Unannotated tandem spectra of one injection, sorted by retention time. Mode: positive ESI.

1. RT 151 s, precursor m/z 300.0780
peak|Mass|rel_int
1|123.116|35
2|202.108|91
3|216.123|100
4|250.156|47
5|255.069|39
6|282.112|36
7|284.093|86
8|284.130|58
9|285.123|31
10|286.101|33

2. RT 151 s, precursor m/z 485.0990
peak|Mass|rel_int
1|100.020|25
2|135.045|60
3|203.049|44
4|229.064|43
5|292.124|39
6|295.076|30
7|394.152|25
8|452.153|100
9|453.174|31
10|470.164|99

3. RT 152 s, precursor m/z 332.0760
peak|Mass|rel_int
1|136.063|40
2|221.093|36
3|271.071|33
4|286.110|35
5|299.099|35
6|314.094|100
7|314.138|80
8|315.090|50
9|316.118|92
10|317.121|54

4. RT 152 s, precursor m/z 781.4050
peak|Mass|rel_int
1|86.096|90
2|132.101|7
3|140.069|6
4|245.185|100
5|246.187|14
6|341.098|11
7|414.148|8
8|422.147|7
9|422.162|15
10|440.167|7

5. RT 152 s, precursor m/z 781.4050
peak|Mass|rel_int
1|86.097|100
2|86.112|15
3|140.075|9
4|193.049|8
5|241.087|8
6|245.185|93
7|246.183|9
8|270.116|8
9|447.066|8
10|466.077|23

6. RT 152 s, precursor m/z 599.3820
peak|Mass|rel_int
1|166.157|6
2|184.169|23
3|216.122|5
4|298.201|27
5|385.262|7
6|385.279|5
7|499.302|9
8|541.974|4
9|560.082|5
10|599.390|100

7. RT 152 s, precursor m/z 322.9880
peak|Mass|rel_int
1|164.109|21
2|247.029|61
3|275.023|100
4|280.125|13
5|304.074|13
6|305.034|17
7|305.114|23
8|306.103|30
9|306.136|13
10|307.106|19

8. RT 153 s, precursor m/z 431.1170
peak|Mass|rel_int
1|230.081|30
2|269.129|19
3|273.124|45
4|314.063|22
5|332.078|85
6|333.081|21
7|339.096|19
8|339.133|16
9|413.136|100
10|414.133|39

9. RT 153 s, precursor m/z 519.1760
peak|Mass|rel_int
1|135.043|54
2|142.121|77
3|260.114|100
4|317.157|41
5|347.147|46
6|492.094|44
7|500.167|50
8|502.080|53
9|503.185|43
10|503.207|33

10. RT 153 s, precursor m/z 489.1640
peak|Mass|rel_int
1|152.057|17
2|166.057|17
3|185.166|18
4|279.139|58
5|297.078|43
6|314.123|100
7|315.124|19
8|453.165|18
9|472.158|18
10|489.164|46

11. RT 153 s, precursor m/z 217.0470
peak|Mass|rel_int
1|170.063|41
2|174.094|33
3|176.072|59
4|188.070|34
5|188.091|100
6|189.077|37
7|201.045|66
8|201.068|32
9|202.050|65
10|217.049|84

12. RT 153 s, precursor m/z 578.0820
peak|Mass|rel_int
1|166.047|27
2|447.050|22
3|475.056|23
4|477.184|29
5|559.085|19
6|559.219|22
7|560.086|100
8|560.199|39
9|561.087|23
10|563.264|23

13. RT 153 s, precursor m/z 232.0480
peak|Mass|rel_int
1|187.084|30
2|188.072|32
3|190.086|30
4|204.094|29
5|204.106|42
6|205.049|43
7|206.080|41
8|216.067|100
9|216.106|29
10|217.070|60

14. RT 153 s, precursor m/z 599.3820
peak|Mass|rel_int
1|184.171|32
2|216.124|100
3|298.202|45
4|299.207|24
5|302.194|23
6|385.266|42
7|416.222|24
8|499.085|76
9|500.094|34
10|541.976|34

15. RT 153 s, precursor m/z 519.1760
peak|Mass|rel_int
1|248.104|26
2|317.159|35
3|347.146|100
4|486.216|41
5|500.182|43
6|500.210|37
7|501.174|26
8|501.198|27
9|502.229|61
10|503.220|42

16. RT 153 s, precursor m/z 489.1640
peak|Mass|rel_int
1|86.098|51
2|166.055|85
3|215.139|32
4|279.138|100
5|297.074|42
6|314.130|41
7|372.110|28
8|410.121|26
9|473.197|26
10|489.163|52

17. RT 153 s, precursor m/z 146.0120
peak|Mass|rel_int
1|91.054|11
2|96.050|10
3|117.069|16
4|118.064|100
5|119.090|13
6|120.044|14
7|127.052|30
8|128.044|14
9|131.059|14
10|133.054|19

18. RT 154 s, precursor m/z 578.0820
peak|Mass|rel_int
1|256.098|20
2|276.122|23
3|416.149|44
4|447.064|54
5|477.186|40
6|493.072|20
7|559.067|30
8|560.091|100
9|562.140|30
10|563.267|21

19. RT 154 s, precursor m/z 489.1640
peak|Mass|rel_int
1|166.056|100
2|185.164|33
3|213.159|19
4|215.141|24
5|279.137|72
6|297.076|36
7|314.134|20
8|395.169|18
9|471.190|30
10|489.166|19

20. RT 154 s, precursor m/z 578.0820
peak|Mass|rel_int
1|182.124|55
2|203.070|30
3|271.058|28
4|361.972|26
5|447.068|30
6|475.063|55
7|560.090|100
8|561.074|42
9|562.094|42
10|563.257|37

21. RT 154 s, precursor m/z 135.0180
peak|Mass|rel_int
1|85.964|20
2|91.906|13
3|94.038|41
4|106.064|11
5|107.052|12
6|108.056|42
7|116.049|24
8|118.042|48
9|119.035|100
10|121.059|15

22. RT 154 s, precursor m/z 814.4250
peak|Mass|rel_int
1|81.034|10
2|86.096|52
3|109.028|23
4|132.101|7
5|140.071|100
6|141.075|10
7|245.186|84
8|246.192|10
9|248.092|14
10|266.103|37

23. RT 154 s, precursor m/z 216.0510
peak|Mass|rel_int
1|188.072|49
2|188.093|100
3|189.105|50
4|190.086|51
5|200.050|46
6|200.126|78
7|201.046|71
8|201.073|47
9|202.085|51
10|203.092|87

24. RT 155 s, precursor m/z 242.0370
peak|Mass|rel_int
1|193.055|50
2|198.071|55
3|202.085|59
4|209.074|83
5|214.082|93
6|214.097|49
7|216.105|96
8|217.062|81
9|226.082|100
10|229.079|51

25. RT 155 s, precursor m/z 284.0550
peak|Mass|rel_int
1|195.095|84
2|240.103|39
3|242.084|43
4|256.095|53
5|266.106|62
6|267.114|38
7|268.080|41
8|268.101|53
9|269.101|100
10|270.108|46

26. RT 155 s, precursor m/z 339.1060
peak|Mass|rel_int
1|222.110|28
2|280.154|33
3|296.150|61
4|297.075|30
5|298.165|100
6|299.167|27
7|306.135|35
8|322.120|25
9|324.115|82
10|324.146|25

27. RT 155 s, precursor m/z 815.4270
peak|Mass|rel_int
1|86.095|25
2|109.030|24
3|140.071|81
4|144.033|10
5|245.186|100
6|246.186|14
7|248.090|11
8|266.098|32
9|292.117|12
10|567.047|14

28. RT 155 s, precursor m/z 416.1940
peak|Mass|rel_int
1|123.117|14
2|145.052|6
3|159.066|20
4|202.107|17
5|216.123|100
6|217.127|12
7|242.141|8
8|272.097|4
9|332.969|6
10|397.138|4

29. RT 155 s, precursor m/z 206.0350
peak|Mass|rel_int
1|164.016|59
2|164.061|51
3|164.075|72
4|177.055|58
5|178.089|100
6|188.067|80
7|189.063|57
8|189.078|56
9|190.049|100
10|192.066|86

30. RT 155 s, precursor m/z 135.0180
peak|Mass|rel_int
1|81.052|56
2|83.062|85
3|89.036|97
4|93.035|76
5|106.063|86
6|110.072|100
7|111.045|78
8|114.968|62
9|118.036|67
10|121.050|59

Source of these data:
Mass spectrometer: Xevo TQ MS
Run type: pooled QC
Study: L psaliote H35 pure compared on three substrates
